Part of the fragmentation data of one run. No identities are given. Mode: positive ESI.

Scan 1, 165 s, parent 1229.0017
strong (>30%): 737.4027 738.4064
medium (5-30%): 739.4077

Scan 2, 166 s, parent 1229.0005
strong (>30%): 737.4029 738.4054
medium (5-30%): 739.4103

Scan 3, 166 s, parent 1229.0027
strong (>30%): 737.4044 738.4060
medium (5-30%): 739.4091

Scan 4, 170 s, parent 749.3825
strong (>30%): 737.4036 738.4054
medium (5-30%): 247.1759 334.2085 465.2295 739.4070

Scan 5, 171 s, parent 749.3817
strong (>30%): 737.4031 738.4067
medium (5-30%): 334.2098 465.2316 739.4105
weak (<5%): 247.1788

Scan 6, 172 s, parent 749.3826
strong (>30%): 737.4040 738.4070
medium (5-30%): 247.1779 334.2096 465.2311 739.4086
weak (<5%): 89.1074

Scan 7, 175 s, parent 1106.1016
strong (>30%): 737.4040 738.4074
medium (5-30%): 739.4100

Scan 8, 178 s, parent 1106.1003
strong (>30%): 737.4036 738.4069
medium (5-30%): 739.4092

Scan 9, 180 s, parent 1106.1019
strong (>30%): 737.4031 738.4064
medium (5-30%): 739.4092

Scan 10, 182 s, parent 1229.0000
strong (>30%): 737.4026 738.4071
medium (5-30%): 739.4083

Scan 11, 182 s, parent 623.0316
strong (>30%): 393.9714 477.9916 540.0072 623.0321
medium (5-30%): 125.9916 186.9626 269.9381 287.9474 289.9442 290.9269 291.9391 311.9486 329.9581 331.9552 351.9616 413.9784 415.9722 455.9889 457.9856 475.9959 541.0074 558.0165

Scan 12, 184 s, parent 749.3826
strong (>30%): 737.4028 738.4061
medium (5-30%): 247.1763 334.2082 465.2337 739.4062
weak (<5%): 89.1069 173.0914

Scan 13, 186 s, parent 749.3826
strong (>30%): 737.4034 738.4067
medium (5-30%): 247.1766 334.2093 465.2318 739.4092
weak (<5%): 86.0598 89.1074 131.0816

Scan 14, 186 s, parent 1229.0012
strong (>30%): 737.4031 738.4066
medium (5-30%): 739.4084

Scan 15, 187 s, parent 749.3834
strong (>30%): 737.4020 738.4064
medium (5-30%): 173.0923 247.1758 334.2086 465.2311 739.4083
weak (<5%): 72.0803 89.1064 287.1604

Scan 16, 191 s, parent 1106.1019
strong (>30%): 737.4040 738.4066
medium (5-30%): 739.4088

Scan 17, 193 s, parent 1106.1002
strong (>30%): 737.4034 738.4061
medium (5-30%): 739.4091

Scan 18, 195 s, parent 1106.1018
strong (>30%): 737.4036 738.4068
medium (5-30%): 739.4096

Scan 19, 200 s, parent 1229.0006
strong (>30%): 737.4037 738.4066
medium (5-30%): 739.4094

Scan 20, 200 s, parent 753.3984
strong (>30%): 753.3987
medium (5-30%): 86.0595 88.0757 105.1019 113.0706 114.0548 131.0824 263.1729 350.2022 481.2268 751.3837
weak (<5%): 173.0917 245.1605 247.1779 331.1247 359.1195

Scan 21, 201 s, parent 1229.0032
strong (>30%): 737.4039 738.4066
medium (5-30%): 739.4100

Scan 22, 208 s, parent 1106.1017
strong (>30%): 737.4033 738.4063
medium (5-30%): 739.4086

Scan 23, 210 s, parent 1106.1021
strong (>30%): 737.4028 738.4060
medium (5-30%): 739.4080

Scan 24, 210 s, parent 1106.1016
strong (>30%): 737.4039 738.4067
medium (5-30%): 739.4103

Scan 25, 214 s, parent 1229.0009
strong (>30%): 737.4039 738.4065
medium (5-30%): 739.4081

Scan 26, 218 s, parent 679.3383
strong (>30%): 131.0812 159.0764 621.2717 622.2745
medium (5-30%): 89.1070 218.1141 247.1761 331.1251 334.2094 349.1347 465.2317 603.2631

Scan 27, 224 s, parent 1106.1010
strong (>30%): 737.4031 738.4061
medium (5-30%): 739.4103

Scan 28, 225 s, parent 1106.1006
strong (>30%): 737.4034 738.4069
medium (5-30%): 739.4082

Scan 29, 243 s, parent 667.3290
strong (>30%): 377.1451
medium (5-30%): 243.0872 291.1914 378.1485
weak (<5%): 131.0812

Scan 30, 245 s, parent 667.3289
strong (>30%): 377.1456
medium (5-30%): 131.0816 243.0876 291.1922 378.1489
weak (<5%): 86.0603

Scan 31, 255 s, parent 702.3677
strong (>30%): 184.1443 271.1764 702.3658
medium (5-30%): 131.0823 159.0759 167.1179 185.1478 253.1667 291.1924 402.1975
weak (<5%): 166.1326 272.1788

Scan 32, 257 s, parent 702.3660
strong (>30%): 184.1444 702.3654
medium (5-30%): 131.0814 159.0770 167.1178 253.1664 271.1772 291.1925
weak (<5%): 113.0709 166.1332 272.0870 272.1795 402.2020

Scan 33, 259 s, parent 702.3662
strong (>30%): 184.1442 702.3647
medium (5-30%): 131.0805 159.0764 166.1334 167.1173 185.1492 253.1665 271.1769 402.1973
weak (<5%): 86.0597 113.0713 191.0655 272.0888 272.1811 291.1900 560.2673

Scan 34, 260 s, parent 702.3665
strong (>30%): 184.1444 702.3659
medium (5-30%): 131.0822 159.0764 166.1339 167.1184 185.1474 253.1665 271.1771 272.1804 402.1984
weak (<5%): 72.0802 113.0706 139.1220 191.0653 254.0780 272.0872 301.1740 560.2646 684.3566

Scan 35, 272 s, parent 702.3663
strong (>30%): 184.1444 271.1767 702.3659
medium (5-30%): 131.0811 159.0769 166.1345 167.1181 185.1474 253.1668 402.1994
weak (<5%): 72.0809 110.0968 139.1233 168.1210 191.0657 254.1529 272.0888 272.1795 301.1770 384.1880 560.2679 684.3554

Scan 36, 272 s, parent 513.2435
strong (>30%): 268.1158
medium (5-30%): 152.0319 269.1190 369.2041
weak (<5%): 72.0807 131.0813

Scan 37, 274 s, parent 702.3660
strong (>30%): 184.1443 271.1762 702.3660
medium (5-30%): 131.0814 159.0764 166.1343 167.1180 185.1475 253.1663 402.1982
weak (<5%): 72.0808 86.0597 113.0708 191.0666 272.0891 272.1799 301.1760 560.2671 684.3539

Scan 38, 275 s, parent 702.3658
strong (>30%): 184.1444 271.1766 702.3652
medium (5-30%): 131.0811 159.0765 166.1332 167.1178 185.1479 253.1665 402.1983
weak (<5%): 72.0806 110.0965 139.1225 168.1208 191.0667 272.0886 272.1793 283.1655 308.2331 414.1881 560.2679 684.3545

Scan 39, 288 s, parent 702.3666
strong (>30%): 184.1445 271.1766 702.3656
medium (5-30%): 131.0816 159.0761 166.1344 167.1179 185.1474 253.1669 272.1796 402.1994
weak (<5%): 72.0806 86.0603 113.0707 139.1221 272.0873 283.1674 560.2662 699.8666 700.3716

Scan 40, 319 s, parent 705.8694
strong (>30%): 184.1447 705.8690
medium (5-30%): 167.1180 185.1482 334.2086 465.2308 702.3652
weak (<5%): 72.0807 159.0759 247.1767 271.1764 674.3379

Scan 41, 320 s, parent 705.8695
strong (>30%): 184.1447 705.8693
medium (5-30%): 167.1184 185.1479 334.2090 702.3687
weak (<5%): 72.0803 89.1079 247.1791 465.2319

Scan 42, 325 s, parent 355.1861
strong (>30%): 355.1846
medium (5-30%): 72.0802 86.0594 89.1076 114.0549 131.0820

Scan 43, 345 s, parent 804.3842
strong (>30%): 804.3834
medium (5-30%): 86.0599 131.0813
weak (<5%): 113.0710 465.2292

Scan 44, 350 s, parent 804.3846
strong (>30%): 804.3825
medium (5-30%): 86.0600 131.0810 795.8789
weak (<5%): 89.1068 113.0701 275.1950 334.2082

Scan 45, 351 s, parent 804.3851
strong (>30%): 804.3843
medium (5-30%): 86.0599 131.0817 275.1960

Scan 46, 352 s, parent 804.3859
strong (>30%): 804.3842
medium (5-30%): 86.0594 131.0825 275.1972
weak (<5%): 334.2083 465.2300

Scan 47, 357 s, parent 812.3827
strong (>30%): 812.3809
medium (5-30%): 105.1014 803.8779
weak (<5%): 86.0593 88.0757 334.2096

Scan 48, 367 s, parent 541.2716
strong (>30%): 282.1309
medium (5-30%): 142.0468 283.1356
weak (<5%): 72.0795 284.1449

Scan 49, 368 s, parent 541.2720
strong (>30%): 282.1313
medium (5-30%): 142.0480 283.1348
weak (<5%): 86.0599

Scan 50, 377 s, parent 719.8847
strong (>30%): 184.1444 719.8829
medium (5-30%): 167.1175 185.1474 702.3666
weak (<5%): 72.0813 89.1077 131.0817 159.0763 247.1772 271.1795 334.2084

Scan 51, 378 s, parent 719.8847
strong (>30%): 184.1444 719.8829
medium (5-30%): 167.1185 185.1481 702.3640
weak (<5%): 131.0816 159.0765 247.1773 271.1766 334.2104 465.2306

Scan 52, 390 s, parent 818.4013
strong (>30%): 818.4007
medium (5-30%): 86.0599 131.0815 809.8937
weak (<5%): 273.1803

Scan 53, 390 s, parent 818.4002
strong (>30%): 818.3996
medium (5-30%): 86.0596 131.0818
weak (<5%): 273.1812 809.3962

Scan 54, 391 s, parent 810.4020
strong (>30%): 810.4017
medium (5-30%): 86.0605 131.0810
weak (<5%): 334.2097

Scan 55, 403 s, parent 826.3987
strong (>30%): 826.3982
medium (5-30%): 817.3896 817.8954
weak (<5%): 89.1072 105.1020 334.2081

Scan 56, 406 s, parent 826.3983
strong (>30%): 826.3975
weak (<5%): 86.0601 88.0750 105.1021 263.1704 817.3907 817.8982

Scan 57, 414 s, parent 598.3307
strong (>30%): 325.1734
medium (5-30%): 296.1476 326.1747 327.1415
weak (<5%): 152.0321 251.1740 297.1783

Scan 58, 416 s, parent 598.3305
strong (>30%): 325.1729
medium (5-30%): 296.1472 326.1764 327.1420
weak (<5%): 251.1735 297.1780

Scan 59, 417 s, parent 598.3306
strong (>30%): 325.1734
medium (5-30%): 296.1472 326.1765 327.1420
weak (<5%): 297.1784

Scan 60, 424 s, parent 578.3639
strong (>30%): 131.0815 177.0868 303.1914
medium (5-30%): 114.0549 127.1118 150.0759 159.0762 276.1802 304.1946
weak (<5%): 86.0596 274.1648 275.1966

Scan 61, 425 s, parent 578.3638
strong (>30%): 131.0815 159.0762 177.0871 303.1916
medium (5-30%): 114.0546 127.1115 150.0756 276.1806 304.1944
weak (<5%): 86.0601 277.1836

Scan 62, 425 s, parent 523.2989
strong (>30%): 350.1949 523.2985
medium (5-30%): 194.1146 196.0940 336.1804 351.1971

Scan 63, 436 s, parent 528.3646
strong (>30%): 154.1227 171.1493 341.2434
medium (5-30%): 155.1261 172.1516 323.2315 342.2473
weak (<5%): 125.0960

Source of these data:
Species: Burkholderia cenocepacia
Mass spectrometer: impact II
Method: positive mode, impact II
Genotype: hmgA mutant (pyomelanin-producing)
Strain: K56-2
Medium: M9 minimal medium
Dataset: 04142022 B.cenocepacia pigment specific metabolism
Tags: Burkholderia cenocepacia, pyomelanin, biotransformation, methylthiolation, SCFM2
